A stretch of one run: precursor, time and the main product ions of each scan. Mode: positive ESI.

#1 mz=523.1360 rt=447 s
[506.3014,50] / [480.1998,48] / [479.7374,65] / [466.1877,54] / [430.1639,60] / [403.1045,180] / [403.0925,75] / [375.1537,122] / [375.1379,150] / [350.1229,83] / [350.1061,48] / [349.1146,153] / [349.1004,93] / [344.0682,69] / [327.1211,151] / [326.2625,53] / [310.0815,178] / [309.0737,1000] / [300.1705,50] / [296.1502,56] / [294.1176,49] / [255.0843,140] / [247.0545,57] / [237.0858,62] / [237.0699,82] / [231.0546,57] / [229.0519,57] / [215.1008,239] / [215.0891,74] / [208.0703,99] / [207.0662,708] / [179.0275,54] / [157.0583,73] / [150.0334,81] / [149.0237,366] / [143.1099,56]

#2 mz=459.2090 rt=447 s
[441.2597,116] / [427.1730,118] / [423.3027,87] / [417.1982,158] / [413.2461,89] / [406.6562,82] / [387.1440,118] / [358.1435,168] / [346.0356,82] / [343.1577,79] / [337.2260,89] / [334.1476,203] / [333.1351,1000] / [333.0984,95] / [328.9678,105] / [328.1070,79] / [325.1602,87] / [316.1495,84] / [315.1242,642] / [311.1439,103] / [308.0412,79] / [307.1164,89] / [301.0149,153] / [265.1172,158] / [265.1077,260] / [232.0172,79] / [220.9646,110] / [207.0647,176] / [205.1171,105] / [189.0226,139] / [185.1166,176] / [167.1096,178] / [167.1021,177] / [149.0177,166] / [127.1261,116] / [67.0560,110]

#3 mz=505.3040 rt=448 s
[489.2027,20] / [488.3638,28] / [473.2638,22] / [472.1719,25] / [471.1800,95] / [471.1605,405] / [465.1946,22] / [461.1498,21] / [433.7340,20] / [428.1977,23] / [413.1221,520] / [395.1136,28] / [357.1957,57] / [356.0867,30] / [355.0829,792] / [305.1062,82] / [297.0433,136] / [266.1063,43] / [265.1082,1000] / [248.0940,30] / [247.1053,98] / [247.0910,68] / [247.0773,31] / [247.0556,43] / [237.1518,20] / [229.0479,32] / [207.0750,246] / [207.0657,907] / [190.0641,22] / [189.0606,207] / [171.0453,65] / [150.0327,31] / [149.0229,288] / [143.0882,19] / [131.0917,28] / [117.0731,25]

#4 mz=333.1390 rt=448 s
[327.2601,329] / [315.1789,684] / [303.2047,421] / [302.0629,434] / [288.2618,302] / [279.2078,578] / [277.1017,762] / [277.0903,358] / [263.0198,302] / [261.1521,381] / [260.0023,302] / [235.1446,302] / [235.1265,762] / [234.1586,329] / [228.0866,605] / [225.0529,526] / [219.1052,552] / [207.0901,395] / [206.1537,395] / [205.1123,395] / [204.9798,1000] / [204.9635,342] / [199.1161,710] / [197.0966,447] / [187.1183,408] / [171.0914,342] / [160.9942,381] / [160.9864,381] / [152.1532,973] / [152.0312,289] / [147.1277,355] / [125.1078,381] / [105.0367,460] / [93.0741,447] / [86.0587,289] / [86.0318,302]

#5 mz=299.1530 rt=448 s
[284.2435,714] / [282.1750,262] / [270.1359,345] / [258.2175,405] / [256.2121,334] / [256.1993,250] / [255.2018,334] / [244.1985,357] / [242.1530,262] / [242.1129,381] / [241.1605,643] / [239.1172,393] / [218.0533,322] / [212.2409,1000] / [212.2292,267] / [211.1161,429] / [207.0416,250] / [202.1216,369] / [175.0723,286] / [174.1468,345] / [174.1252,322] / [174.0527,345] / [173.0631,250] / [173.0536,679] / [171.0744,310] / [165.0580,453] / [163.1096,286] / [159.1227,250] / [145.1011,953] / [134.0765,369] / [131.0470,238] / [130.9674,238] / [128.9827,393] / [119.0521,679] / [83.0857,524] / [70.0650,417]

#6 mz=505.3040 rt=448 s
[488.3137,51] / [488.2901,16] / [472.1747,15] / [471.1925,40] / [471.1687,349] / [413.1644,15] / [413.1260,484] / [412.8373,19] / [407.1800,16] / [401.1933,25] / [396.0991,16] / [395.1167,63] / [391.1352,17] / [365.0820,20] / [355.0808,613] / [323.1556,29] / [305.1038,40] / [297.0492,73] / [297.0366,69] / [281.0789,15] / [266.1144,38] / [265.1096,1000] / [253.1395,16] / [248.1044,16] / [247.0948,64] / [238.1219,26] / [228.9671,16] / [228.9100,16] / [208.0741,23] / [207.0666,635] / [189.0569,117] / [173.0787,16] / [149.0235,177] / [145.0725,17] / [136.0908,19] / [121.0329,15]

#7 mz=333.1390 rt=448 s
[326.8767,409] / [316.2428,676] / [316.2245,507] / [316.1613,338] / [293.1236,366] / [289.2116,338] / [282.1310,394] / [277.1046,1000] / [275.1138,465] / [273.2449,380] / [259.0591,423] / [247.1630,577] / [246.1523,352] / [246.0363,423] / [235.1930,549] / [234.1926,563] / [233.8972,394] / [210.1382,479] / [204.9794,779] / [199.1153,493] / [195.0984,606] / [189.9888,507] / [187.1366,394] / [185.0947,380] / [180.1038,324] / [170.1535,352] / [165.0934,338] / [161.1292,690] / [149.0202,971] / [147.1187,620] / [143.0922,690] / [143.0818,338] / [140.1488,732] / [133.0961,338] / [119.0897,577] / [106.0692,338]

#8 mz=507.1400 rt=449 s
[489.3076,91] / [485.7471,142] / [472.1807,134] / [469.0811,149] / [414.1288,254] / [413.1221,154] / [389.7101,116] / [369.2134,89] / [367.0945,224] / [364.1479,96] / [356.0920,297] / [356.0792,104] / [355.0857,143] / [305.1133,187] / [305.0978,263] / [301.1080,107] / [298.0417,114] / [287.0925,103] / [283.0968,273] / [276.1674,91] / [273.1853,123] / [266.1136,376] / [265.1131,1000] / [265.1014,635] / [265.0865,140] / [247.0939,93] / [247.0547,339] / [229.0464,145] / [208.0696,170] / [208.0605,164] / [207.9827,89] / [207.0680,746] / [207.0568,206] / [189.0573,334] / [171.0046,98] / [149.0233,330]

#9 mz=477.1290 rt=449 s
[460.3000,66] / [459.3288,85] / [459.2693,106] / [459.2408,111] / [447.7140,78] / [439.2141,130] / [437.2540,104] / [437.2083,141] / [413.1949,66] / [403.2155,141] / [401.1892,69] / [396.1026,132] / [392.2137,94] / [376.9266,116] / [374.1978,68] / [358.1165,167] / [357.2516,71] / [357.0924,85] / [349.1173,66] / [334.2167,240] / [332.1505,68] / [330.1347,333] / [329.1366,1000] / [281.9727,167] / [274.1801,85] / [221.1303,94] / [193.1214,97] / [189.0569,80] / [180.0849,73] / [175.0121,71] / [170.1063,71] / [168.1369,99] / [121.0676,212] / [105.0372,87] / [100.1143,87] / [89.0645,118]

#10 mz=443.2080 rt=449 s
[405.8495,444] / [403.1935,375] / [399.1678,1000] / [397.2545,345] / [362.1987,454] / [361.1868,868] / [355.1085,385] / [353.9416,355] / [343.2013,661] / [343.1844,407] / [335.7943,632] / [331.1013,414] / [317.2436,365] / [305.1702,484] / [288.1981,592] / [285.1716,405] / [285.1317,365] / [265.0985,503] / [245.1600,543] / [241.0512,563] / [238.1387,523] / [233.1067,484] / [219.0766,464] / [154.0885,553] / [121.0359,789]

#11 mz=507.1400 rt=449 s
[472.1860,114] / [467.1609,89] / [449.1409,74] / [421.1088,58] / [415.1396,61] / [414.1320,83] / [397.1985,57] / [359.2565,64] / [356.0871,198] / [342.1335,60] / [305.1060,268] / [287.0901,52] / [283.0972,138] / [267.1307,60] / [266.1223,175] / [266.1054,213] / [265.1109,1000] / [264.2290,60] / [261.1109,130] / [250.0645,55] / [248.0655,159] / [247.0676,200] / [247.0574,269] / [240.1749,57] / [230.0882,148] / [229.0615,60] / [208.0660,66] / [207.0773,96] / [207.0646,371] / [203.0727,52] / [189.0534,108] / [166.0941,60] / [149.0230,182] / [137.0999,54] / [133.0780,60] / [114.0978,80]

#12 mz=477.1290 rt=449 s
[471.9741,44] / [464.8350,67] / [461.1986,138] / [460.2952,107] / [459.2574,51] / [436.9863,46] / [431.2680,83] / [425.0540,46] / [419.1974,75] / [407.2888,46] / [401.1788,67] / [372.2311,69] / [371.1990,43] / [362.1363,60] / [360.2446,51] / [358.3512,43] / [339.1216,44] / [330.1465,196] / [329.1386,1000] / [321.0454,55] / [313.9996,43] / [305.0748,84] / [295.0547,60] / [281.1473,47] / [274.2143,93] / [267.1356,61] / [263.1213,60] / [251.1484,54] / [240.2121,51] / [207.0742,86] / [193.1295,69] / [149.1404,92] / [121.0672,81] / [101.0719,44] / [95.0862,51] / [86.9146,81]

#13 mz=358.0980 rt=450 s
[342.3173,247] / [341.2238,210] / [317.1524,202] / [299.1270,210] / [287.1569,352] / [283.1544,366] / [282.1483,591] / [277.1170,224] / [266.2865,254] / [265.1952,217] / [261.1274,224] / [254.1510,637] / [250.1665,210] / [243.2212,329] / [242.1809,202] / [220.1440,224] / [220.1036,322] / [219.1391,314] / [217.1972,202] / [216.1048,195] / [206.0285,314] / [201.0986,381] / [191.1181,262] / [191.0583,441] / [187.0354,217] / [173.0836,449] / [172.0820,826] / [172.0722,1000] / [170.1039,404] / [145.0815,195] / [145.0300,224] / [128.0671,441] / [119.0856,337] / [109.0763,464] / [107.0837,187] / [85.0322,950]

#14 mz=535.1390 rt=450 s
[509.2853,92] / [493.7006,113] / [477.1340,119] / [470.2617,122] / [459.2218,77] / [453.3201,77] / [431.1205,86] / [431.0931,259] / [402.7367,99] / [387.1569,162] / [364.2151,257] / [357.2243,74] / [317.1512,74] / [305.0977,131] / [286.7576,74] / [279.0941,74] / [266.1139,149] / [265.1086,1000] / [264.1111,74] / [253.0398,95] / [252.2506,182] / [229.0607,205] / [229.0439,180] / [228.1075,77] / [213.1336,74] / [207.0634,428] / [205.0941,97] / [172.0744,81] / [157.0529,77] / [149.0309,117] / [147.1259,133] / [114.0878,95] / [102.0598,77]

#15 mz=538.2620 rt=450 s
[538.2597,1000] / [530.2783,171] / [529.7796,160] / [529.2756,418] / [524.3132,64] / [512.2091,68] / [510.2783,110] / [509.2644,405] / [497.1454,89] / [481.0500,68] / [477.3012,71] / [468.2852,68] / [439.2762,64] / [439.1067,98] / [421.2371,78] / [414.1089,153] / [389.1993,64] / [337.1962,171] / [330.2326,142] / [311.1502,64] / [277.2151,64] / [265.1735,68] / [265.1066,187] / [251.0951,66] / [239.1620,91] / [237.1522,68] / [227.1375,71] / [208.0801,68] / [207.0677,134] / [197.1210,73] / [178.1421,87] / [177.0614,75] / [121.0708,68] / [55.9486,121]

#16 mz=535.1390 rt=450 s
[520.1927,128] / [507.7734,124] / [506.7568,321] / [506.2546,174] / [497.2635,213] / [490.2382,132] / [486.7267,163] / [477.9147,217] / [436.1350,178] / [435.1217,446] / [431.0956,968] / [408.2174,200] / [402.2885,170] / [393.2033,151] / [392.1555,155] / [389.1539,163] / [387.1093,221] / [359.1693,174] / [344.0904,147] / [336.2357,132] / [331.1849,196] / [323.0515,170] / [311.0830,147] / [307.1127,163] / [305.1097,163] / [271.1244,159] / [265.1097,1000] / [262.7118,151] / [245.1241,124] / [243.1048,201] / [229.0506,180] / [229.0411,165] / [150.0261,192] / [149.0198,170] / [132.0526,325] / [125.0358,128]

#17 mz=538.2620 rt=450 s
[529.7805,644] / [529.2677,290] / [521.2424,395] / [518.5414,282] / [497.2862,306] / [493.1540,523] / [481.1250,370] / [475.1084,298] / [460.3760,226] / [440.0779,242] / [439.1606,201] / [439.0991,1000] / [426.2318,217] / [421.9965,217] / [421.6775,266] / [393.2345,266] / [362.1855,459] / [347.1538,282] / [330.2537,329] / [318.1686,266] / [307.2431,338] / [297.1041,209] / [291.0847,322] / [278.2117,217] / [265.1163,228] / [265.1042,787] / [256.1605,363] / [247.0995,354] / [229.0427,258] / [215.0866,209] / [215.0596,363] / [208.0587,226] / [173.0712,217] / [166.0909,209] / [165.0208,451] / [161.1368,258]

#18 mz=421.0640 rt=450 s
[408.2226,121] / [375.1386,105] / [358.1478,137] / [338.1840,185] / [336.1147,86] / [335.2074,134] / [334.2632,93] / [324.1919,131] / [318.1765,105] / [298.2327,93] / [293.8116,157] / [277.0747,259] / [275.1317,121] / [274.0777,83] / [273.0752,1000] / [263.0370,131] / [262.1743,112] / [259.1277,121] / [233.0796,457] / [215.1442,89] / [215.0398,192] / [212.1118,141] / [207.0950,86] / [207.0697,508] / [203.1470,204] / [202.9671,89] / [193.0519,105] / [191.0719,128] / [185.2187,96] / [150.0327,118] / [149.0237,457] / [130.0941,99] / [129.0524,121] / [123.1140,93] / [113.1221,128] / [87.0427,93]

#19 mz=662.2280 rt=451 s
[654.8486,31] / [645.2173,35] / [628.3433,33] / [627.2219,153] / [607.3241,35] / [576.2289,27] / [575.3907,29] / [569.1588,48] / [485.2795,30] / [483.7240,34] / [471.1684,196] / [465.1818,42] / [453.1487,32] / [439.1013,35] / [425.6506,73] / [422.1504,37] / [413.1375,42] / [413.1116,84] / [355.0708,41] / [343.1515,31] / [327.0771,31] / [266.1145,58] / [266.1039,30] / [265.1151,444] / [265.1049,1000] / [251.1018,51] / [215.0931,384] / [208.0772,40] / [208.0692,63] / [207.0699,453] / [157.0577,45] / [157.0495,134] / [149.0242,234] / [139.0475,51] / [121.9629,35] / [103.0436,35]

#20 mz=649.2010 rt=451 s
[649.2102,1000] / [617.7145,10] / [603.9852,9] / [591.0848,12] / [568.0889,9] / [567.9763,8] / [535.7570,8] / [527.8778,14] / [509.2244,7] / [487.1542,8] / [475.1690,12] / [443.1346,15] / [436.1349,23] / [435.1251,52] / [421.1552,19] / [407.1376,12] / [355.0802,13] / [331.1536,9] / [317.2379,9] / [290.0917,7] / [269.1143,8] / [269.0982,23] / [265.0995,10] / [251.0990,11] / [241.9768,8] / [229.0545,29] / [216.0977,13] / [215.1060,9] / [215.0899,43] / [207.0655,13] / [202.0830,8] / [201.0766,16] / [171.0673,8] / [157.0516,7] / [149.0135,9] / [87.0399,10]

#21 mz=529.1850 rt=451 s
[489.1760,130] / [471.1916,311] / [471.1684,127] / [447.0524,98] / [430.1534,70] / [414.1344,96] / [413.1330,234] / [413.1154,186] / [397.6633,66] / [387.1029,70] / [367.2629,68] / [356.0938,90] / [356.0837,118] / [355.0814,680] / [323.1517,72] / [307.1243,153] / [305.2264,104] / [297.0335,96] / [283.2050,81] / [266.1189,157] / [265.1064,306] / [260.0247,108] / [247.0948,454] / [230.0814,93] / [208.0680,85] / [207.0660,1000] / [189.0646,126] / [189.0561,254] / [189.0480,164] / [163.0804,76] / [158.0994,81] / [154.0840,110] / [149.0345,151] / [149.0243,608] / [131.1156,78] / [99.0411,68]

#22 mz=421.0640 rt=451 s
[381.2183,155] / [380.1967,130] / [379.2078,168] / [375.2567,142] / [361.1963,142] / [348.6825,129] / [338.2156,253] / [336.1223,155] / [333.2546,129] / [322.2085,120] / [293.0071,146] / [283.0742,155] / [281.1168,120] / [273.0969,451] / [273.0723,1000] / [251.1246,125] / [247.1392,159] / [246.1831,125] / [246.1359,455] / [233.0846,567] / [230.0511,163] / [229.0592,279] / [227.1492,176] / [207.0625,572] / [191.0709,150] / [189.0617,146] / [184.0955,172] / [166.1177,125] / [157.0525,219] / [157.0419,163] / [150.0236,391] / [149.0237,576] / [135.1016,125] / [113.0974,125] / [99.0482,232] / [77.0415,271]

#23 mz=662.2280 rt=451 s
[656.6208,45] / [645.2579,58] / [633.8357,56] / [627.1930,88] / [569.1585,50] / [541.1637,38] / [541.0225,45] / [539.1237,36] / [526.3233,33] / [511.2376,31] / [511.1274,49] / [474.0295,54] / [471.1647,171] / [470.2458,75] / [435.1537,35] / [421.1725,34] / [421.1501,92] / [413.1264,80] / [395.1061,37] / [387.2467,34] / [381.0546,48] / [363.1057,65] / [355.0821,46] / [323.1609,36] / [323.0282,45] / [266.1106,39] / [265.1091,1000] / [216.0983,36] / [215.1090,78] / [215.0939,78] / [213.1004,39] / [207.0664,384] / [157.0564,39] / [157.0485,95] / [149.0249,108] / [149.0157,61]

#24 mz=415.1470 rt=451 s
[375.1875,23] / [373.2075,17] / [350.3099,24] / [333.1128,50] / [333.0315,19] / [317.1750,23] / [315.1268,35] / [315.1143,69] / [305.2219,17] / [296.0966,19] / [293.8250,22] / [291.8194,18] / [290.0794,30] / [290.0673,33] / [289.0674,1000] / [282.2094,20] / [278.7521,17] / [278.2656,30] / [259.2234,17] / [251.1754,20] / [249.1641,22] / [239.1517,40] / [232.1221,19] / [219.1535,28] / [189.0200,81] / [181.0578,29] / [171.0114,21] / [168.1078,19] / [167.1137,17] / [167.1029,85] / [159.0837,19] / [149.0217,17] / [142.0572,34] / [141.0564,52] / [141.0503,80] / [121.1095,21]

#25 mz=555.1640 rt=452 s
[536.9653,53] / [528.2958,67] / [527.2561,78] / [523.7468,49] / [520.3536,83] / [519.2729,155] / [494.3235,65] / [492.4055,78] / [492.2482,51] / [473.2346,72] / [472.2102,63] / [389.1689,247] / [386.1540,70] / [361.7469,55] / [331.0969,69] / [328.1262,164] / [327.1248,1000] / [325.0657,72] / [273.2249,51] / [271.3193,51] / [269.0995,128] / [269.0863,256] / [265.1140,62] / [265.1033,92] / [261.2036,51] / [255.0977,61] / [246.0830,63] / [238.1662,72] / [229.0686,653] / [229.0530,119] / [209.0645,65] / [207.0614,102] / [172.1250,70] / [157.0595,130] / [125.0208,49]

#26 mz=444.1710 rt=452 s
[426.3660,442] / [409.2397,479] / [405.1465,372] / [404.2707,349] / [404.2181,453] / [404.1556,349] / [390.2878,337] / [383.2623,314] / [372.7737,360] / [368.0750,430] / [363.0412,721] / [357.7454,360] / [326.8293,349] / [319.0807,803] / [315.1177,465] / [313.1331,303] / [308.2195,314] / [296.1641,326] / [291.0824,407] / [275.1612,465] / [275.0034,384] / [263.1404,303] / [249.1158,477] / [233.1139,419] / [226.0653,360] / [224.1163,314] / [221.1222,372] / [207.0715,616] / [189.0982,384] / [187.0487,326] / [185.9757,337] / [161.1084,1000] / [157.0584,523] / [153.1088,407] / [95.0905,407] / [91.0533,326]

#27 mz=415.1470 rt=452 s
[398.2339,37] / [385.0455,20] / [375.2155,36] / [375.1960,30] / [374.2057,33] / [348.0920,30] / [334.8632,26] / [331.1305,34] / [321.9706,24] / [315.1194,58] / [295.2102,33] / [290.0688,87] / [289.0691,1000] / [278.1435,71] / [277.2149,28] / [275.1426,19] / [273.0321,21] / [269.1922,45] / [243.2105,24] / [241.0625,28] / [196.1770,30] / [190.1193,20] / [189.0152,28] / [180.0812,22] / [171.0072,77] / [167.1148,37] / [167.1075,113] / [153.0038,19] / [142.0608,32] / [141.0571,33] / [141.0489,103] / [123.0839,20] / [116.1065,19] / [109.1069,45] / [107.0435,25] / [98.9845,38]

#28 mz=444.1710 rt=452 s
[444.1750,746] / [427.1709,290] / [426.2611,275] / [417.1839,232] / [406.2724,210] / [383.1755,261] / [382.2215,196] / [369.0019,196] / [363.1583,348] / [340.9155,196] / [334.0797,268] / [333.2610,210] / [331.1818,188] / [318.1752,384] / [303.1152,203] / [301.2244,369] / [290.0773,196] / [289.1543,225] / [279.2129,1000] / [273.1686,275] / [247.2327,551] / [246.1135,239] / [241.1151,188] / [226.0903,406] / [225.1994,217] / [220.1286,275] / [219.1409,239] / [189.1648,283] / [177.1311,188] / [172.1154,246] / [151.0289,188] / [149.0297,319] / [140.1158,246] / [135.1143,232] / [122.0666,188] / [107.9706,268]

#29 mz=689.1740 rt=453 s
[675.3778,263] / [659.4173,200] / [658.2177,163] / [651.2267,340] / [609.2896,240] / [608.3218,136] / [590.2450,159] / [577.7894,159] / [569.1368,322] / [542.1688,136] / [541.1618,186] / [516.5881,127] / [516.1224,172] / [503.1968,163] / [479.1671,163] / [466.2983,177] / [447.7504,136] / [430.1873,186] / [369.0865,136] / [342.2383,154] / [326.2379,227] / [265.1131,535] / [251.1087,254] / [251.0903,1000] / [243.1461,132] / [237.0787,249] / [221.1370,127] / [207.0649,204] / [206.0855,209] / [193.0503,313] / [174.0982,159] / [149.0287,231] / [109.1039,150] / [103.0405,358]

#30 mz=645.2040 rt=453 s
[645.2136,587] / [628.2155,113] / [605.2026,122] / [599.2487,119] / [590.2554,125] / [567.2946,119] / [547.2035,119] / [541.1765,135] / [538.2366,119] / [518.2733,135] / [472.1710,140] / [430.2521,150] / [421.1618,205] / [421.0996,153] / [416.1303,116] / [413.1302,245] / [413.1169,342] / [410.1006,116] / [355.0797,260] / [314.0948,138] / [309.1481,122] / [289.1624,208] / [265.1075,179] / [247.1070,223] / [215.0953,281] / [213.1328,116] / [208.0651,119] / [207.0664,1000] / [189.0643,138] / [172.0851,153] / [157.0531,253]

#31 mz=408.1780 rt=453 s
[391.1904,481] / [367.1826,538] / [364.0588,558] / [328.0739,712] / [327.0154,462] / [312.0766,519] / [310.1411,693] / [309.2151,943] / [309.1462,442] / [308.2018,846] / [289.1484,500] / [282.1566,904] / [277.1175,538] / [263.2068,500] / [261.2118,519] / [261.1659,769] / [257.1538,481] / [255.0641,442] / [251.1600,481] / [233.0737,693] / [215.0061,462] / [213.0111,1000] / [211.1044,635] / [209.0795,481] / [181.1089,788] / [178.0986,481] / [168.1010,577] / [158.1159,808] / [158.0078,442] / [152.1196,481] / [149.0325,481] / [149.0195,712] / [135.0525,462] / [122.0958,481] / [119.0900,827] / [100.1157,519]

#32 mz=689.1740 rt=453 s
[685.0031,166] / [672.3770,294] / [672.2786,166] / [671.3797,166] / [631.1646,278] / [591.1599,203] / [590.0250,166] / [569.2642,176] / [546.2228,331] / [541.1709,315] / [518.8864,187] / [473.8568,176] / [467.2300,241] / [454.3277,176] / [446.1895,294] / [422.1273,203] / [406.1909,251] / [405.3275,230] / [401.6875,267] / [359.1922,182] / [348.1404,278] / [295.0689,192] / [291.0667,214] / [285.1558,176] / [265.1116,326] / [252.0920,347] / [251.0893,1000] / [247.0989,433] / [237.0913,160] / [237.0821,544] / [237.0696,271] / [207.0729,374] / [207.0648,337] / [193.0560,163] / [193.0459,337] / [149.0255,236]

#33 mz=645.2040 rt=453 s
[628.2897,287] / [628.2372,287] / [627.2029,356] / [587.1667,208] / [570.1847,188] / [541.1680,193] / [509.1617,178] / [505.1560,158] / [503.2981,183] / [499.2949,247] / [497.1280,298] / [492.2330,158] / [483.1339,317] / [453.1758,277] / [414.1269,317] / [413.1216,1000] / [396.1161,198] / [375.6970,193] / [356.0764,193] / [343.2425,545] / [335.1013,198] / [313.1639,218] / [277.0663,197] / [265.1152,420] / [265.0992,245] / [259.1103,381] / [253.1560,158] / [250.2182,446] / [228.1134,158] / [215.0907,555] / [208.0712,193] / [207.0679,483] / [207.0578,412] / [157.0522,386] / [149.0254,203]

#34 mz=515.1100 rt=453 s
[498.3874,48] / [497.2981,27] / [459.2451,45] / [433.2635,48] / [395.0793,70] / [368.3082,40] / [368.1246,159] / [367.1158,1000] / [361.1607,28] / [349.1200,39] / [346.1707,37] / [333.0544,39] / [318.1812,40] / [305.1015,49] / [303.3004,88] / [288.1643,42] / [265.1163,40] / [261.1436,53] / [247.0567,94] / [237.0662,41] / [230.0468,34] / [229.0574,345] / [229.0463,556] / [221.1559,32] / [207.0664,575] / [203.1835,29] / [195.1251,33] / [189.0122,33] / [171.0074,126] / [164.0373,34] / [150.0270,48] / [149.0284,105] / [149.0191,80] / [117.0766,39] / [115.0794,66] / [103.0600,35]

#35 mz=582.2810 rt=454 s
[573.8084,153] / [573.3252,241] / [559.3048,256] / [547.2801,192] / [547.2007,148] / [543.1638,359] / [543.1373,394] / [521.7151,177] / [509.1367,167] / [496.7307,280] / [483.3967,261] / [482.7599,157] / [437.1587,251] / [424.7511,487] / [415.2544,177] / [402.1136,177] / [383.0934,167] / [381.1161,290] / [365.2429,162] / [343.0228,153] / [322.2481,177] / [303.2177,162] / [273.7828,162] / [268.1312,202] / [265.2016,453] / [265.1142,1000] / [265.1014,301] / [229.0516,339] / [229.0418,246] / [222.1521,153] / [215.1143,192] / [207.0748,390] / [207.0645,361] / [194.9800,162] / [163.0329,177] / [105.0443,261]

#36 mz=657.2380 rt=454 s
[652.2981,570] / [645.9818,450] / [640.3945,350] / [639.3769,300] / [623.3596,420] / [611.3710,270] / [577.3342,440] / [576.9816,300] / [571.1206,250] / [568.3583,550] / [553.2365,380] / [549.7078,770] / [539.7786,300] / [537.2531,420] / [533.1469,290] / [514.2445,620] / [510.2501,370] / [502.2110,260] / [467.2167,270] / [462.3472,330] / [435.1120,360] / [400.1908,300] / [399.9478,270] / [397.3058,520] / [395.2044,400] / [389.0862,360] / [309.1594,270] / [308.2264,340] / [294.8039,310] / [265.1053,1000] / [157.0432,253]

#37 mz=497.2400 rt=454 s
[491.0086,694] / [473.0753,514] / [461.2450,458] / [459.1931,389] / [451.2226,526] / [426.0992,514] / [415.0054,361] / [413.2629,444] / [393.1096,611] / [359.1937,514] / [358.2447,417] / [341.1609,1000] / [331.1821,486] / [315.2200,764] / [298.0809,347] / [273.1176,417] / [262.1544,347] / [237.1537,375] / [223.1850,694] / [215.0518,472] / [215.0344,361] / [213.0099,542] / [212.0851,556] / [191.1070,417] / [178.1242,347] / [173.1051,347] / [163.0835,927] / [159.1197,417] / [155.0307,694] / [149.0220,597] / [123.0408,458] / [115.0740,1000] / [112.1096,347] / [105.0292,431] / [100.0511,611] / [89.0594,347]

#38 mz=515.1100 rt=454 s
[441.2625,33] / [416.1915,24] / [406.8806,33] / [397.2456,49] / [395.0653,63] / [388.7249,23] / [380.0723,30] / [368.1163,158] / [367.1144,1000] / [363.1071,38] / [350.1099,30] / [349.2751,23] / [349.1066,34] / [343.0882,26] / [296.0950,37] / [292.0810,34] / [289.0509,25] / [281.1911,38] / [265.1126,40] / [247.0590,57] / [243.1035,27] / [230.0470,43] / [229.0477,934] / [222.1803,24] / [207.0674,698] / [185.0598,23] / [173.0934,23] / [171.0069,171] / [149.0301,184] / [149.0232,199] / [133.0665,26] / [131.0917,24] / [109.1092,23]

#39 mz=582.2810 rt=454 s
[582.2855,1000] / [573.2932,122] / [565.2087,182] / [564.3931,122] / [557.9492,186] / [553.7848,229] / [543.1510,443] / [541.3114,165] / [535.5440,136] / [518.3022,193] / [458.2500,139] / [435.2239,150] / [435.1267,118] / [413.1595,154] / [413.1186,150] / [401.2646,129] / [393.2128,179] / [385.1230,132] / [369.0864,186] / [363.1371,125] / [359.1230,111] / [301.1034,186] / [298.1221,125] / [295.0138,236] / [273.1789,186] / [265.1075,329] / [236.9163,154] / [229.0489,197] / [207.0727,131] / [149.0260,193] / [102.0729,122] / [89.0627,147]

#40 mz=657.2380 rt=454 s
[627.3463,511] / [608.3680,199] / [583.2861,206] / [579.6360,191] / [567.7604,425] / [565.2009,262] / [559.1650,234] / [559.0553,333] / [555.2994,262] / [553.2338,675] / [553.2166,255] / [542.7545,213] / [541.8416,213] / [540.2399,241] / [537.1865,369] / [510.4767,234] / [510.2542,461] / [499.7684,191] / [494.2785,461] / [494.0257,227] / [479.1537,262] / [469.0673,269] / [434.0359,383] / [405.1979,312] / [393.1679,894] / [390.3112,213] / [328.1591,191] / [277.2132,269] / [265.1149,1000] / [252.1414,227] / [244.1525,298] / [231.1953,220] / [207.0648,326] / [134.0923,390] / [133.0891,248] / [120.0807,234]

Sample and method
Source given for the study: cover crops
Preparation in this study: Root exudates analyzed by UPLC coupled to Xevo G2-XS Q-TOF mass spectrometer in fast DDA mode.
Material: root exudate
Title: CoverCrop RootExudates LCMS/MS DDA
